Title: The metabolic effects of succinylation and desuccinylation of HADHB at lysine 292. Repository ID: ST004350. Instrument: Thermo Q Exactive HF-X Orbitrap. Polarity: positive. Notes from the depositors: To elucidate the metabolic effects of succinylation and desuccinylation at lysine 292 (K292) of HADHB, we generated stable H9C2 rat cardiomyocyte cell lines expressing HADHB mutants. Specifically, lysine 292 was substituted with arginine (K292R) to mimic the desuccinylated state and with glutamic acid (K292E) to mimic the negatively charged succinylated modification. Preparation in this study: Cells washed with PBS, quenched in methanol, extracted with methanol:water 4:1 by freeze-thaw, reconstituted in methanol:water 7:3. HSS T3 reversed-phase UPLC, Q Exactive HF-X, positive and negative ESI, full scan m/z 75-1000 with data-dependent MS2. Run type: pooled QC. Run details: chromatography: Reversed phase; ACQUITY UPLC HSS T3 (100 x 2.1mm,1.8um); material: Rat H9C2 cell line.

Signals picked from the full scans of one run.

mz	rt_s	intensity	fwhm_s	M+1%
472.3638	440	7.8e5	6	-
753.4797	441	2.3e6	4	-
754.4695	441	7.9e5	4	-
693.4741	441	6.4e6	5	41
665.4198	441	5.7e6	5	35
124.0868	441	5.7e6	3	-
776.5663	441	4.7e6	5	74
709.4485	441	3.9e6	5	39
737.4976	441	3.6e6	4	38
129.1386	441	8.1e5	28	-
672.5227	441	7.6e5	5	-
628.5026	442	1.1e6	4	-
621.3980	443	6.6e6	5	36
540.4493	443	3.0e6	5	37
584.4765	443	1.8e6	5	32
577.3736	444	9.3e6	4	31
539.4177	444	1.1e6	4	-
128.1005	444	7.1e5	4	-
489.3175	444	9.8e6	5	28
451.3644	444	5.1e6	4	21
401.2627	444	3.2e6	4	27
336.3112	444	3.1e6	5	-
495.3870	444	2.2e6	5	-
319.2847	444	2.2e6	4	-
341.2649	444	2.1e6	4	29
431.3923	444	7.7e5	12	-
407.3377	445	9.3e6	4	25
445.2901	445	6.0e6	4	27
452.3964	445	4.2e6	4	27
496.4196	445	3.6e6	5	39
408.3681	445	2.5e6	5	22
482.4028	445	1.9e6	4	-
438.3773	445	1.8e6	4	25
394.3521	445	7.7e5	4	-
459.3256	447	1.9e6	4	-
777.5667	447	1.7e6	11	51
772.6138	448	2.8e6	9	44
358.3681	448	7.3e5	31	-
524.3692	450	7.1e5	27	34
124.0868	450	4.4e6	3	-
922.6641	450	7.9e5	5	46
834.6074	451	3.7e6	5	45
839.5718	451	1.2e6	4	49
855.5434	451	9.3e5	4	48
879.6417	451	8.8e5	4	26
790.5870	452	6.8e6	5	48
751.5175	452	4.7e6	5	42
767.4931	452	2.8e6	4	-
795.5387	452	2.7e6	3	42
811.5161	452	1.9e6	4	34
707.4930	453	6.7e6	4	36
723.4669	453	3.7e6	4	39
704.5239	453	1.3e6	6	-
774.5981	453	8.5e5	4	-
663.4619	454	8.8e6	5	34
679.4390	454	3.7e6	5	37
728.5918	454	3.7e6	14	-
686.5389	454	7.1e5	5	47
635.4158	454	4.7e6	5	36
124.0868	454	4.5e6	4	-
598.4897	454	2.1e6	5	-
642.5170	454	1.2e6	5	34
591.3852	455	6.8e6	5	38
554.4602	455	2.0e6	5	31
584.4758	455	9.4e5	7	32
547.3588	456	6.6e6	5	34
729.5956	456	1.6e6	14	24
540.4487	456	1.4e6	8	29
509.4024	456	8.8e5	6	-
733.5463	457	5.5e6	10	-
649.4513	457	1.0e6	5	-
749.5189	457	8.6e5	16	-
561.3977	458	4.4e6	5	31
605.4250	458	2.2e6	5	39
621.3979	458	1.1e6	5	28
465.3785	458	8.9e5	5	38
517.3687	459	7.7e6	5	32
385.2933	459	4.2e6	5	21
503.3344	459	2.2e6	5	35
496.4189	459	1.9e6	5	33
577.3741	459	1.7e6	5	-
408.3672	459	1.7e6	5	23
510.4353	459	1.4e6	5	31
394.3520	459	8.6e5	7	28
341.2649	459	8.0e5	6	19
399.3079	459	7.7e5	5	21
401.2618	459	7.5e5	5	-
429.3174	460	9.4e6	5	22
443.3356	460	4.2e6	5	27
438.3774	460	3.7e6	5	25
533.3438	460	2.3e6	5	-
489.3176	460	2.2e6	5	26
452.3959	460	1.6e6	5	28
445.4071	460	2.5e6	20	28
445.2880	460	1.5e6	5	26
355.2821	460	1.2e6	5	22
333.2990	461	8.6e5	5	18
936.6765	463	9.3e5	5	-
83.0609	464	3.3e6	3	-
703.5763	464	2.7e6	17	-
892.6528	465	1.8e6	5	55
897.6119	465	7.6e5	5	36
848.6285	466	3.9e6	5	51
825.5312	466	2.0e6	5	47
853.5858	466	1.6e6	5	53
869.5624	466	1.2e6	5	45
804.6018	466	7.2e6	5	47
809.5572	466	3.0e6	5	-
765.5344	467	4.7e6	5	49
781.4986	467	2.8e6	5	30
721.5075	468	7.0e6	5	39
737.4761	468	2.9e6	5	47
693.4552	469	3.8e6	5	38
678.4798	469	3.2e6	5	26
649.4251	469	5.6e6	5	39
656.5278	469	1.2e6	5	47
642.5163	469	7.3e5	5	-
612.5067	470	2.0e6	5	34
598.4895	470	1.0e6	5	38
87.0921	470	7.8e5	37	-
605.4007	471	7.5e6	6	-
607.4044	471	9.8e5	6	27
874.6775	471	9.0e5	8	44
575.4130	472	5.8e6	5	33
619.4402	472	2.6e6	6	33
531.3855	473	9.6e6	5	28
879.6412	473	1.3e6	6	50
499.3580	473	9.9e5	4	25
568.4765	473	9.2e5	6	37
554.4624	473	8.1e5	6	-
561.3761	474	4.6e6	6	30
487.3601	475	4.5e6	5	26
401.2858	475	9.8e5	10	-
457.3480	475	1.0e6	7	25
517.3486	476	2.2e6	5	26
524.4529	476	8.2e5	5	26
124.0868	477	7.6e6	3	-
496.4185	477	6.5e6	5	30
413.3248	478	1.0e6	7	26
836.6144	479	8.2e5	15	-
950.6961	480	9.8e5	5	52
906.6732	481	2.2e6	5	54
911.6309	481	1.2e6	5	52
927.6017	481	8.7e5	5	47
83.0609	482	2.3e6	4	-
862.6399	482	3.8e6	5	53
839.5465	482	2.5e6	5	42
867.5971	482	2.4e6	5	50
883.5754	482	1.6e6	5	47
835.6012	482	1.0e6	9	-
818.6235	483	6.7e6	5	48
823.5741	483	4.4e6	5	46
830.6587	483	9.9e5	11	52
140.0819	483	8.2e5	4	-
809.5873	483	7.1e5	17	-
779.5487	484	7.2e6	5	52
795.5260	484	2.7e6	5	47
746.5623	484	8.9e5	16	57
751.4952	485	3.0e6	5	39
735.5211	485	8.4e6	6	46
707.4750	485	4.2e6	6	37
677.4850	486	1.5e6	6	-
124.0868	488	5.6e6	3	-
663.4432	488	5.1e6	6	35
670.5452	488	9.1e5	5	36
792.5868	488	7.2e5	25	41
791.5793	490	1.3e6	15	-
598.4886	492	4.9e6	7	33
619.4156	492	1.6e6	8	37
559.4180	496	7.3e6	7	31
554.4647	496	4.1e6	7	30
575.3904	496	1.1e6	8	31
124.0868	498	3.3e6	3	-
663.4519	498	1.2e6	16	-
708.5086	498	7.9e5	12	51
708.5173	499	8.4e5	14	47
964.7097	500	7.7e5	5	45
920.6810	501	1.4e6	6	60
925.6483	501	1.2e6	5	53
876.6651	502	2.9e6	5	47
881.6180	502	2.1e6	5	45
774.5984	502	9.5e5	8	42
897.5967	502	9.1e5	7	52
832.6313	504	4.3e6	5	49
837.5893	504	3.3e6	5	45
853.5586	504	1.4e6	6	51
730.5744	504	9.6e5	8	-
788.6101	505	6.7e6	6	44
793.5659	505	4.4e6	5	46
809.5238	505	1.5e6	5	39
647.4739	505	2.8e6	7	-
686.5377	505	1.7e6	7	42
744.5799	506	8.6e6	6	45
749.5398	506	7.2e6	7	44
642.5154	506	2.9e6	7	33
765.5101	506	2.8e6	6	37
83.0609	506	9.2e5	15	-
124.0868	508	8.4e6	5	6
721.4862	508	4.9e6	6	38
759.5787	508	1.0e6	19	-
83.0609	509	1.5e6	4	-
619.4155	509	7.2e5	6	-
761.5929	514	2.2e6	23	-
612.5064	514	7.1e6	13	37
677.4567	514	3.3e6	8	36
429.2408	517	8.2e5	4	26
85.0765	518	1.3e6	7	-
413.2662	518	1.2e6	4	29
83.0609	518	1.2e6	5	6
633.4343	519	3.8e6	8	35
85.0765	520	1.1e6	4	-
124.0868	521	4.4e6	4	7
978.7245	522	1.0e6	5	53
749.5285	524	8.9e6	8	-
661.4850	524	8.6e6	2	-
97.0763	524	7.9e6	13	-
895.6370	524	7.7e6	2	-
796.5935	524	7.0e6	4	-
773.5183	524	6.8e6	2	-
144.9823	524	5.8e6	3	-
127.1231	524	5.4e6	3	-
793.5621	524	5.2e6	4	-
770.5722	524	4.8e6	6	-
890.6795	524	4.7e6	2	-
101.0714	524	4.5e6	4	-
738.5433	524	4.4e6	6	-
836.6149	524	4.4e6	5	-
846.6536	524	3.7e6	2	-
111.0918	524	3.3e6	11	-
98.0715	524	3.2e6	3	-
700.5563	524	3.1e6	5	-
99.0918	524	1.5e6	4	-
357.2602	524	9.9e6	4	-
718.5812	524	9.8e6	2	46
120.9662	524	6.6e6	3	-
747.5748	524	6.3e6	3	-
429.2409	524	6.1e6	4	-
730.5337	524	6.0e6	6	41
79.9902	524	5.0e6	2	-
720.5511	524	4.8e6	8	-
717.5942	524	4.5e6	7	-
772.5857	524	4.4e6	7	45
774.6065	524	4.4e6	6	-
813.6835	524	4.4e6	7	40
729.5850	524	2.9e6	7	-
84.5076	524	2.7e6	6	-
146.9802	524	2.6e6	13	-
675.5395	524	2.6e6	7	-
237.9778	525	8.4e6	3	-
466.3291	525	7.9e6	5	-
202.9943	525	7.7e6	4	-
154.0050	525	7.7e6	4	-
140.9857	525	7.5e6	4	-
701.5628	525	7.3e6	7	-
164.0666	525	7.0e6	3	-
185.0215	525	4.9e6	3	-
689.5607	525	4.7e6	6	-
205.0170	525	4.4e6	4	-
103.0320	525	4.4e6	4	-
313.2356	525	4.2e6	8	-
502.2938	525	4.0e6	4	-
158.9725	525	3.3e6	4	-
663.4519	525	2.8e6	4	-
241.0265	525	2.5e6	4	-
704.5241	525	2.5e6	7	-
811.6773	525	2.3e6	3	-
454.2927	525	2.2e6	4	-
480.3089	525	2.1e6	7	-
371.1005	525	2.1e6	7	-
78.1734	525	1.8e6	7	-
84.5104	525	1.5e6	4	-
523.3575	525	1.2e6	5	-
184.0729	526	9.3e6	6	-
98.0141	526	9.2e6	4	-
731.6086	526	8.9e6	7	-
130.5332	526	8.5e6	6	-
99.5125	526	8.5e6	4	-
153.9931	526	8.4e6	6	-
133.0327	526	8.3e6	3	-
748.5240	526	8.1e6	7	-
157.9880	526	8.1e6	4	-
180.0448	526	7.1e6	6	-
207.0173	526	7.0e6	4	-
183.0103	526	7.0e6	4	-
401.7654	526	7.0e6	3	-
242.2839	526	6.9e6	5	-
407.7540	526	6.2e6	7	-
358.3681	526	5.8e6	7	-
198.0168	526	5.7e6	4	-
393.7381	526	5.6e6	4	37
121.0235	526	5.4e6	4	-
776.5528	526	5.1e6	7	48
391.7774	526	5.0e6	4	-
478.3285	526	4.6e6	5	-
82.0228	526	4.3e6	3	-
406.7472	526	3.9e6	4	-
778.5684	526	3.8e6	9	-
792.5594	526	3.8e6	4	-
110.0290	526	3.7e6	7	-
99.5316	526	3.7e6	4	-
496.3414	526	3.5e6	5	-
100.5103	526	3.4e6	3	-
241.0499	526	3.3e6	3	-
716.5618	526	2.9e6	6	-
143.9812	526	2.9e6	4	-
413.7809	526	2.8e6	4	-
464.3143	526	2.7e6	5	-
172.9752	526	2.6e6	3	-
278.9710	526	2.6e6	11	-
195.0316	526	2.6e6	4	-
433.3370	526	2.6e6	4	-
338.3416	526	2.6e6	25	-
308.0914	526	2.6e6	7	-
103.0506	526	2.5e6	3	-
91.0092	526	2.4e6	5	-
417.3407	526	2.4e6	5	-
794.5753	526	2.4e6	7	-
98.9618	526	2.2e6	5	-
775.5447	526	2.2e6	5	-
252.0191	526	2.1e6	13	-
159.9702	526	2.1e6	5	-
148.0605	526	1.9e6	17	-
386.2545	526	1.9e6	4	-
127.0340	526	1.9e6	5	-
208.0148	526	1.8e6	4	-
106.0501	526	1.8e6	10	-
419.7535	526	1.8e6	5	-
134.5297	526	1.7e6	7	-
603.5341	526	1.7e6	4	-
151.5070	526	1.7e6	24	-
445.4073	526	1.6e6	6	-
269.1068	526	1.5e6	37	-
411.7699	526	1.5e6	4	-
78.1760	526	1.4e6	6	-
764.5457	526	1.3e6	7	-
706.6022	527	6.8e6	5	-
270.3147	527	4.5e6	5	-
702.5508	527	4.1e6	8	-
115.9644	527	3.8e6	5	-
344.2620	527	3.3e6	8	-
722.5079	527	3.3e6	7	-
778.5794	527	3.3e6	6	72
744.5436	527	3.2e6	5	-
237.9444	527	2.9e6	25	-
728.5593	527	2.6e6	4	-
731.5451	527	2.6e6	7	-
526.3133	527	2.5e6	7	-
284.2953	527	2.3e6	10	-
402.7351	527	2.1e6	4	-
343.2862	527	1.8e6	7	-
195.0205	527	1.6e6	13	-
432.7604	527	1.3e6	4	-
84.0448	527	9.4e6	7	-
115.0159	527	4.1e6	10	-
150.5053	527	3.6e6	15	-
396.3312	527	2.7e6	25	-
330.3373	527	1.4e6	3	-
524.2982	528	2.9e6	6	-
236.9566	528	2.7e6	32	-
348.0709	528	1.9e6	16	-
102.5095	528	1.5e6	5	-
204.9948	529	7.3e6	16	-
115.0867	529	2.1e6	19	-
93.5041	529	2.0e6	12	-
95.0608	529	1.5e6	24	-
113.0712	529	1.3e6	4	-
206.9915	530	3.4e6	18	-
208.9909	530	2.9e6	13	-
129.9925	530	1.3e6	9	-
111.0440	530	1.1e6	5	-
111.0349	530	1.0e6	7	-
116.0154	530	2.8e6	7	-
149.5054	530	2.1e6	17	-
171.0762	530	1.8e6	13	-
193.0061	530	1.8e6	21	-
136.0756	530	8.2e5	3	-
165.9828	531	4.1e6	35	-
227.1258	531	3.5e6	23	-
228.1954	531	1.4e6	8	-
84.0580	531	1.3e6	6	-
186.0765	531	1.2e6	10	-
537.1654	532	1.7e6	7	-
94.5027	532	1.2e6	5	-
81.0704	532	1.1e6	6	-
111.0110	533	1.4e6	4	-
173.0785	533	1.4e6	10	-
153.0770	533	1.3e6	10	-
109.0654	533	1.3e6	5	-
115.0698	533	1.2e6	15	-
108.0448	533	1.0e6	9	-
84.0448	533	7.7e6	27	-
130.4921	533	5.6e6	47	-
352.3065	533	3.8e6	37	-
137.0375	533	1.2e6	7	-
160.0104	533	1.2e6	10	-
591.9808	534	6.9e6	19	-
147.0308	534	3.9e6	33	-
292.2556	534	1.4e6	19	-
132.5369	534	9.3e5	5	-
136.1121	534	8.5e5	5	-
